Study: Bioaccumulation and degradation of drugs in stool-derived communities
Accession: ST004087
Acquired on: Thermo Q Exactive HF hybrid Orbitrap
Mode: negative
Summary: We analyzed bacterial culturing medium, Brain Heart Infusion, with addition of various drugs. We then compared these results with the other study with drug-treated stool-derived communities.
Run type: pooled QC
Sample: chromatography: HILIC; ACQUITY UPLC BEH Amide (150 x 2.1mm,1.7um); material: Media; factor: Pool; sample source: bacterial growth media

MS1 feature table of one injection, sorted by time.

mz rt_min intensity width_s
207.008 0.90 1.6e5 2
303.131 0.90 1.3e5 5
242.093 0.90 1.3e5 5
415.136 0.90 1.2e5 3
277.060 0.91 7.3e5 5
186.040 0.91 6.0e5 8
514.231 0.91 5.0e5 3
168.066 0.91 1.8e5 7
181.061 0.91 1.5e5 2
260.104 0.92 9.8e5 5
482.262 0.92 6.5e5 4
143.034 0.92 6.4e5 5
219.077 0.92 5.5e5 6
60.279 0.92 4.5e5 5
362.136 0.92 3.5e5 3
80.964 0.92 3.4e5 7
142.050 0.92 3.3e5 12
517.231 0.92 2.4e5 2
423.115 0.92 1.3e5 3
426.244 0.92 1.2e5 4
61.987 0.92 1.1e6 10
275.104 0.92 1.1e6 4
198.077 0.92 9.3e5 5
202.072 0.92 6.5e5 10
505.229 0.92 6.3e5 4
385.071 0.92 6.3e5 3
190.076 0.92 6.1e5 2
282.128 0.92 4.1e5 6
271.096 0.92 4.0e5 3
157.011 0.92 4.0e5 4
242.117 0.92 3.8e5 4
350.136 0.92 3.6e5 2
229.952 0.92 3.6e5 3
140.035 0.92 2.9e5 8
223.020 0.92 2.9e5 3
198.023 0.92 2.8e5 3
247.099 0.92 2.7e5 6
79.956 0.92 2.6e5 4
145.013 0.92 2.0e5 2
596.331 0.92 2.0e5 2
